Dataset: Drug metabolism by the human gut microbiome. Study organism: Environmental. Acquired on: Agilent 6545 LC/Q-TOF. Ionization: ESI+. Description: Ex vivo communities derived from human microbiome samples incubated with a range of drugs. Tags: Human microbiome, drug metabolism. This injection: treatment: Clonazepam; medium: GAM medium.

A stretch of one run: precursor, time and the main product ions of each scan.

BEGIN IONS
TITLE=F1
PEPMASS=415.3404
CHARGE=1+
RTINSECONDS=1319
102.076 11
119.083 100
160.072 30
173.134 47
189.008 7
370.108 53
END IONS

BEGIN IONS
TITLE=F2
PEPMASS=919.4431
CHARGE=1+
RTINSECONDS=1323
483.105 4
792.429 4
793.432 86
794.432 5
919.440 100
END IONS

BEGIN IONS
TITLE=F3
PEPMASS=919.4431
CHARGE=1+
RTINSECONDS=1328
334.073 2
469.093 2
472.117 3
483.111 6
567.173 3
638.432 2
647.084 2
694.153 2
792.406 7
792.432 9
793.434 49
794.440 5
919.441 100
END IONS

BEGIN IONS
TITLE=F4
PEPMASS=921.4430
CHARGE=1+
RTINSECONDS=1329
215.079 2
444.064 3
471.105 2
474.107 5
485.116 6
486.108 4
542.159 2
552.143 2
569.191 2
584.187 3
653.100 2
793.434 27
794.433 3
795.431 47
796.415 3
906.421 2
921.442 100
END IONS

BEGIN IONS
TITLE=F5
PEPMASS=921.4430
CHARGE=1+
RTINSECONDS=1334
100.120 3
121.061 4
169.075 3
337.328 5
440.143 3
441.152 2
451.144 3
485.111 8
598.194 3
655.147 4
656.151 4
779.393 4
792.422 5
793.431 11
794.443 10
795.431 30
796.447 3
921.445 100
END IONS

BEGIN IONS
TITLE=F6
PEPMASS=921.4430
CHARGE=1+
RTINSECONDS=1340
305.116 1
354.139 2
364.112 1
430.042 2
453.335 3
484.110 4
485.103 4
488.086 3
629.447 2
642.141 2
681.856 2
776.420 3
792.411 4
793.433 27
794.436 9
795.432 29
796.432 3
921.442 100
END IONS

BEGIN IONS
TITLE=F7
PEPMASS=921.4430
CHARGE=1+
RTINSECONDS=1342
177.105 4
432.058 3
438.174 4
471.096 4
472.144 5
485.105 8
486.083 5
486.117 5
487.094 5
584.191 3
642.138 2
696.193 3
792.418 6
793.431 27
794.436 5
795.434 33
906.438 3
921.443 100
END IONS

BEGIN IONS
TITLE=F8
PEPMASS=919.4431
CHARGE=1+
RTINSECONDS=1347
483.104 7
484.111 2
516.145 3
542.151 2
568.177 2
651.108 2
694.196 2
792.412 9
793.435 43
794.438 8
919.443 100
END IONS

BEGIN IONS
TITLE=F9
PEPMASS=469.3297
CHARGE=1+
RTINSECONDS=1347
105.068 9
109.064 19
121.026 16
125.096 7
149.022 100
157.060 11
165.073 5
177.158 8
197.055 15
240.137 8
287.261 4
451.314 9
END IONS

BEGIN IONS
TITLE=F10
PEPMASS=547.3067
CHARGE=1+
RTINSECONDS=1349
109.098 30
121.098 20
128.048 31
157.064 41
169.062 28
185.092 37
187.075 100
193.011 55
198.068 28
199.073 27
211.110 46
213.090 39
221.092 33
225.127 43
229.065 34
237.127 21
423.331 21
465.317 20
END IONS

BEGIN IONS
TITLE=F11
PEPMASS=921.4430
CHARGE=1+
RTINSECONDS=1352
271.222 5
404.295 5
434.121 4
470.092 4
471.096 4
474.128 6
485.092 7
486.111 6
555.379 4
569.167 5
582.193 5
601.111 5
654.156 6
792.409 5
793.427 45
794.437 14
795.436 28
921.439 100
END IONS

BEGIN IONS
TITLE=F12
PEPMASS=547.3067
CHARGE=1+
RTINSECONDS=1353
109.100 66
111.044 50
119.084 46
135.115 89
136.062 32
149.023 50
159.078 36
185.059 44
187.073 100
193.008 41
197.095 31
209.127 31
213.091 61
224.084 38
225.089 38
237.099 45
253.122 66
431.328 52
END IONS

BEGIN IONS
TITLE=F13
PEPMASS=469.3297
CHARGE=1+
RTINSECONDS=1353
107.083 8
109.100 20
141.066 20
143.084 10
149.023 100
173.056 8
199.109 5
201.040 8
261.114 5
322.342 4
377.219 6
END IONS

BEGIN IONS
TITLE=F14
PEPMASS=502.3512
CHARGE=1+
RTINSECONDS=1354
111.115 63
113.095 50
149.017 27
158.057 52
159.041 100
187.032 87
188.014 74
189.053 60
197.055 28
225.049 15
245.083 44
280.141 32
282.175 9
290.949 12
295.907 23
299.160 55
385.275 12
499.339 16
END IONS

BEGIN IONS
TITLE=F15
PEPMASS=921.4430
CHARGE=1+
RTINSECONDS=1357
221.135 6
376.122 3
430.063 2
457.074 3
470.085 3
484.126 2
485.112 6
572.365 2
655.131 3
766.410 2
779.415 3
793.427 20
794.431 12
795.432 35
796.428 4
797.636 4
862.358 3
921.442 100
END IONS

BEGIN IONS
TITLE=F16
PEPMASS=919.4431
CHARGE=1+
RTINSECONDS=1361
268.166 3
443.067 8
483.109 10
484.123 6
527.131 3
567.174 3
578.226 4
582.198 3
637.405 5
750.377 4
777.396 4
792.425 11
793.432 69
794.440 8
863.359 3
919.442 100
END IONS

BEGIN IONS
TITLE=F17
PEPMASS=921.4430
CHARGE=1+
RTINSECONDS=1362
121.098 6
137.124 3
364.121 6
434.115 3
459.093 4
484.111 4
485.102 4
486.116 5
541.406 3
569.177 4
627.098 3
793.429 14
794.440 5
794.897 5
795.436 42
796.430 4
875.587 3
921.440 100
END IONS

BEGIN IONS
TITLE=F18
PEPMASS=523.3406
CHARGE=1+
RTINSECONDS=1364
111.118 100
125.135 32
173.078 31
193.100 27
199.161 42
202.102 57
206.064 56
209.056 53
215.063 35
221.100 38
227.106 67
235.070 58
239.069 30
247.071 86
249.096 35
263.108 100
270.294 34
313.102 36
END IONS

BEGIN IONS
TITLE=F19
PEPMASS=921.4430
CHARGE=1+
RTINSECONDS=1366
364.112 3
432.029 3
471.086 4
485.103 15
486.098 2
489.139 4
532.130 3
533.509 2
656.133 3
777.389 2
792.428 4
793.430 27
793.524 2
794.431 10
795.433 32
796.450 2
906.436 2
921.444 100
END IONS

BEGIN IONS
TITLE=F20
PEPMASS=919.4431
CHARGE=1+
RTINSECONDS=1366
167.050 2
225.062 6
364.113 3
365.117 3
483.110 12
516.123 2
567.158 3
569.166 3
582.189 2
588.350 3
638.423 3
651.113 3
694.166 2
776.419 3
792.426 11
793.434 55
794.593 3
919.441 100
END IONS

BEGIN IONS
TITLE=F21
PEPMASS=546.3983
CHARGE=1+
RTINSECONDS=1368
105.033 19
107.083 20
130.111 22
144.078 22
157.062 71
159.064 100
160.113 43
171.080 35
187.073 18
211.072 30
212.065 48
215.067 47
251.104 30
320.104 21
445.275 28
449.331 28
450.294 31
487.209 20
END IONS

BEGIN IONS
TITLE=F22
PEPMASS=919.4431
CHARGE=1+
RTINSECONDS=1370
109.100 4
467.059 3
469.093 4
472.094 4
483.109 6
486.133 3
587.372 4
640.117 3
792.417 4
793.439 63
794.430 4
901.436 3
919.444 100
END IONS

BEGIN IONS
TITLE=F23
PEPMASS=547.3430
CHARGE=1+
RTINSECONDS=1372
111.115 69
124.116 51
171.078 100
174.055 55
183.040 65
185.057 55
187.076 61
197.098 43
199.071 40
207.115 89
211.108 39
213.083 38
215.012 52
237.085 35
241.069 53
267.056 38
271.057 30
305.087 65
END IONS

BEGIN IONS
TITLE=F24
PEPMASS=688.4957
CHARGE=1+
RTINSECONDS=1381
107.085 18
125.096 47
171.100 47
172.178 12
185.121 13
201.055 9
225.085 19
227.126 100
245.138 13
245.186 10
261.706 8
280.228 13
397.218 19
415.228 21
420.195 10
465.348 18
483.369 40
653.462 9
END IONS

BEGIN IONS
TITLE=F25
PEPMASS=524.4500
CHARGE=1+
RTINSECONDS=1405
105.035 6
117.093 11
133.085 100
151.093 11
167.081 14
195.118 15
206.077 22
211.032 18
254.084 10
388.926 10
426.407 6
506.331 8
END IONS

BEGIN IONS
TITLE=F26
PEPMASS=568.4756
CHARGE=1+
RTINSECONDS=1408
111.116 15
115.053 5
117.091 15
133.085 100
138.090 23
211.072 12
225.086 10
268.176 6
275.203 13
282.076 6
289.237 4
308.993 4
375.862 4
405.381 10
472.830 13
486.493 14
522.327 9
540.370 6
END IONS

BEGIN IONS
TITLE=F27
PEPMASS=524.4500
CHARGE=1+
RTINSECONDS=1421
111.115 74
133.082 100
221.074 49
234.064 43
252.081 22
282.058 8
311.296 35
313.299 65
323.752 10
334.726 19
349.343 14
405.275 9
437.120 11
459.713 4
473.273 22
500.684 13
END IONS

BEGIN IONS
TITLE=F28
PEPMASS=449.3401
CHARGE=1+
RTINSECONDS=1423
105.031 45
112.118 41
147.042 68
159.078 71
161.062 60
171.078 80
179.081 46
183.115 48
187.074 87
195.078 72
208.082 43
209.059 46
209.094 59
224.084 100
225.091 58
225.122 47
235.108 76
238.096 47
END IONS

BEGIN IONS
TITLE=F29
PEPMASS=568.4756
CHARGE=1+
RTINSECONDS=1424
133.086 100
147.117 6
176.094 73
177.107 12
224.073 11
285.698 10
298.091 6
302.013 61
302.073 26
311.284 27
312.318 11
313.306 30
321.941 5
432.883 8
518.772 5
END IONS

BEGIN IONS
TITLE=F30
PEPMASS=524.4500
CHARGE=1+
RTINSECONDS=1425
111.115 47
183.151 41
195.088 21
209.126 19
229.032 38
232.077 36
235.072 36
238.096 30
251.098 40
271.050 100
273.076 41
282.087 20
311.290 31
349.271 27
411.080 19
442.423 41
447.266 23
449.158 22
END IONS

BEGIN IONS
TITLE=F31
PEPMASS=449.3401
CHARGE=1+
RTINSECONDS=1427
147.041 39
159.081 36
171.079 33
179.085 50
183.078 31
187.075 100
193.100 39
195.080 38
197.061 65
197.093 43
199.073 30
208.085 25
211.069 27
221.095 81
225.095 42
235.109 34
239.107 35
431.335 37
END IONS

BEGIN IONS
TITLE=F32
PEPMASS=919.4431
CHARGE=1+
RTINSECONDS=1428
105.065 6
125.133 6
175.091 4
311.291 4
364.115 6
451.314 3
468.087 3
469.083 4
471.111 3
483.110 8
486.134 4
651.134 3
777.405 3
792.433 3
793.432 67
794.434 4
919.440 100
END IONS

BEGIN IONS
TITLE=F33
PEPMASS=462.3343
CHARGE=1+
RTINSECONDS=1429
154.062 3
161.107 3
172.083 4
181.074 13
211.037 2
223.062 2
236.068 8
237.077 12
238.092 5
239.091 2
250.085 3
253.916 1
306.143 2
312.390 1
362.203 3
438.866 3
447.317 2
462.337 100
END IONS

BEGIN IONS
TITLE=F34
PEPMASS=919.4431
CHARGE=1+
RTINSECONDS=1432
133.084 4
187.072 4
311.286 3
429.055 3
483.107 8
599.081 4
640.121 4
694.175 3
777.400 5
792.428 8
793.430 69
794.435 5
919.442 100
END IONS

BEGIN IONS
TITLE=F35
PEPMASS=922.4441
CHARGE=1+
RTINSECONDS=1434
290.060 5
473.107 14
485.107 18
486.112 5
487.124 7
488.122 3
532.672 3
551.757 4
619.154 8
705.372 3
733.365 13
750.372 4
793.435 5
794.440 37
795.431 25
796.439 30
879.397 5
922.445 100
END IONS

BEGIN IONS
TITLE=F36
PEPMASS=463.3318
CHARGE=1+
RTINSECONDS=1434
181.076 100
199.085 14
237.075 5
281.133 4
463.337 62
END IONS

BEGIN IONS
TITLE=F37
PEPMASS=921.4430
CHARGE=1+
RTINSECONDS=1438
228.201 3
405.689 3
446.066 5
474.110 5
485.100 10
541.907 3
544.147 8
568.173 6
613.232 3
633.361 3
655.153 5
695.526 4
778.417 3
793.424 17
794.440 9
795.435 45
796.429 9
921.442 100
END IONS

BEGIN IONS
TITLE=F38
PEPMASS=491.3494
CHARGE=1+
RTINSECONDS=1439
121.103 26
171.080 34
187.074 64
195.076 43
197.062 45
199.076 25
205.064 40
207.115 36
210.066 44
211.075 84
221.096 91
223.073 100
225.088 38
235.110 51
237.092 69
251.103 40
263.138 25
267.106 39
END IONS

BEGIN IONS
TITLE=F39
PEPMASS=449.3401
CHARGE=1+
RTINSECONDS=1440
147.041 28
152.061 29
159.080 39
171.080 56
187.074 84
195.080 97
197.055 100
198.067 41
199.074 32
211.070 34
213.085 42
223.098 31
224.078 36
225.117 60
265.154 28
283.258 41
378.105 27
431.327 33
END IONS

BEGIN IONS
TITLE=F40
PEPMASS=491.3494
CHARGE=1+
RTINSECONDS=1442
109.100 100
133.027 33
173.057 80
179.121 22
187.071 39
191.085 36
193.094 31
209.056 38
211.072 29
211.103 28
220.088 33
221.095 48
223.069 25
235.113 26
237.092 45
241.123 22
249.092 24
263.113 21
END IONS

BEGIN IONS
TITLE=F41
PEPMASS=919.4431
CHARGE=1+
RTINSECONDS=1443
133.083 7
137.099 2
203.137 3
361.112 6
364.125 3
412.161 3
431.046 3
469.090 3
483.114 6
583.088 3
665.120 5
704.879 6
792.430 3
793.435 49
793.726 2
794.433 6
859.352 3
919.440 100
END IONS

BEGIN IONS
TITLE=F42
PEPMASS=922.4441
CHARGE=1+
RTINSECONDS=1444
133.084 4
199.079 3
309.200 4
457.074 4
485.108 7
486.125 5
489.123 5
489.354 4
532.157 10
576.061 4
585.194 5
636.370 15
778.408 3
794.427 27
795.438 9
796.434 37
797.437 3
922.445 100
END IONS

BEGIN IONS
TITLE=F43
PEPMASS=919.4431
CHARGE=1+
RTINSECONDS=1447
153.161 3
179.103 4
212.073 3
312.286 5
367.110 3
469.095 3
483.104 8
505.221 3
567.158 3
580.151 4
625.362 4
654.157 4
777.396 4
792.425 5
793.433 61
794.435 3
876.372 5
919.443 100
END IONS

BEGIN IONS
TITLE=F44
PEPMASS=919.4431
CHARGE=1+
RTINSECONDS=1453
521.345 2
567.140 2
641.251 2
792.414 6
793.250 2
793.430 51
794.446 7
919.442 100
END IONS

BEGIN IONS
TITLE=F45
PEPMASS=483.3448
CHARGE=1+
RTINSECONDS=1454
105.029 8
105.068 11
109.100 15
116.142 11
131.049 20
149.023 100
157.058 5
161.061 5
171.042 35
185.059 15
189.052 9
199.040 10
201.054 23
201.123 22
202.045 6
250.066 9
335.322 10
422.315 8
END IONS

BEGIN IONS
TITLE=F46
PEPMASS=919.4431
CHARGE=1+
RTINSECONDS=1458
133.085 6
239.089 5
483.097 5
484.106 3
486.105 3
792.422 13
793.431 72
794.444 3
866.110 3
919.444 100
END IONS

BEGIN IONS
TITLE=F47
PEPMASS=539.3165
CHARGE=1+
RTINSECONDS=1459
147.041 37
159.040 31
171.077 34
175.072 22
181.060 22
187.075 64
195.078 23
204.093 23
208.087 32
223.106 28
225.089 100
233.093 27
236.082 29
251.102 73
254.078 21
265.121 43
269.062 20
270.071 20
END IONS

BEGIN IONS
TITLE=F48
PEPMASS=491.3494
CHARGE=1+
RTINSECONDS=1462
123.113 64
129.068 38
135.114 32
183.080 35
195.082 53
209.097 34
211.075 89
215.105 44
221.094 76
223.074 91
223.107 38
224.084 46
225.091 91
235.110 36
237.091 32
249.092 73
249.128 36
267.097 100
END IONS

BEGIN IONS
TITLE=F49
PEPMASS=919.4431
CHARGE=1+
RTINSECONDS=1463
122.091 3
223.070 6
285.128 3
469.101 4
544.375 5
651.113 3
793.438 69
794.408 4
794.671 3
919.442 100
END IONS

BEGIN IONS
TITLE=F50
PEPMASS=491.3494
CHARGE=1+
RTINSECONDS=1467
107.084 31
109.100 28
133.028 38
187.072 55
195.076 66
211.075 100
219.114 28
220.081 34
221.095 22
223.071 51
224.082 27
225.049 28
237.089 31
239.104 32
248.081 31
249.088 28
267.106 33
433.317 25
END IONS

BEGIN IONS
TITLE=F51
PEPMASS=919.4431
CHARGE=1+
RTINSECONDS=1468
102.126 6
265.128 2
309.275 4
447.126 3
448.142 2
483.117 8
484.113 4
484.133 3
581.182 2
593.432 3
625.119 4
792.427 9
792.986 2
793.434 52
794.419 4
911.924 2
919.440 100
END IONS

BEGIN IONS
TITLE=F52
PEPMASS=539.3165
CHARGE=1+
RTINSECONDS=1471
109.100 17
133.100 16
140.028 17
159.077 21
187.074 51
199.072 16
213.052 20
223.078 17
223.110 26
224.081 31
225.086 52
229.032 17
233.091 33
236.084 22
237.121 16
239.106 15
251.107 100
265.118 18
END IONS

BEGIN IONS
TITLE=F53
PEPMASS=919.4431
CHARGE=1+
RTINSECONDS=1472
247.054 2
303.140 4
314.294 4
483.112 21
485.114 2
487.133 4
544.090 3
566.169 4
568.171 3
631.122 3
787.969 3
791.429 4
792.418 4
793.433 54
794.422 2
794.447 3
794.986 3
919.442 100
END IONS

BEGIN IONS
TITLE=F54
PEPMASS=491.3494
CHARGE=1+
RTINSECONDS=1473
107.082 37
111.116 42
171.081 65
173.057 70
195.082 79
205.096 67
211.071 100
219.114 48
221.093 78
222.063 45
225.087 58
234.101 80
249.088 38
249.124 39
259.106 99
263.108 36
267.092 53
273.118 49
END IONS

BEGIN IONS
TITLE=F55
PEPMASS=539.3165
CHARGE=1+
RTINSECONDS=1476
109.100 26
145.031 21
187.073 40
197.095 17
199.074 18
209.091 23
211.074 17
221.093 25
222.100 17
225.090 50
226.092 15
236.083 20
251.106 100
252.114 21
265.119 31
271.040 17
274.090 16
448.332 15
END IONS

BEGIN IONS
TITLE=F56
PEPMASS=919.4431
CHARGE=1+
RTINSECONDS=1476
307.106 3
364.125 2
432.173 3
483.102 5
484.112 4
486.105 4
486.140 2
582.209 3
694.167 2
792.411 4
793.432 52
794.431 5
919.444 100
END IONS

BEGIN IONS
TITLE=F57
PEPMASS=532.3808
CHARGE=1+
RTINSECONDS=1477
100.071 24
109.102 54
157.064 47
176.107 29
187.075 29
208.083 22
220.088 34
223.076 55
224.078 35
225.093 25
237.091 41
247.112 29
251.109 100
277.155 42
291.093 73
447.237 30
486.358 40
514.369 24
END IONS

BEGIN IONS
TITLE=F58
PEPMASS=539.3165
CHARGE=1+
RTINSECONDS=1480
133.025 16
147.041 14
147.118 20
173.055 17
187.077 21
209.055 25
209.097 22
213.055 15
221.091 22
223.074 23
223.109 19
225.088 50
238.098 23
239.108 18
251.106 100
257.061 16
274.097 16
277.120 15
END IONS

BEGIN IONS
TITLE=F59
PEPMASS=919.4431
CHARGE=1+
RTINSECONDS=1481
134.168 2
321.216 4
471.192 2
483.108 4
487.147 2
581.332 3
610.220 5
640.138 2
778.397 2
792.421 10
793.432 48
794.138 2
794.427 10
876.393 3
919.443 100
END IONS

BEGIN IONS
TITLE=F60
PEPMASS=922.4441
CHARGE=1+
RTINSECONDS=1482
325.730 5
338.268 8
486.110 9
570.140 4
584.172 5
613.118 4
714.475 3
734.363 3
778.398 5
779.409 4
793.427 7
794.441 29
795.435 12
796.434 20
863.625 3
884.466 4
907.431 7
922.436 100
END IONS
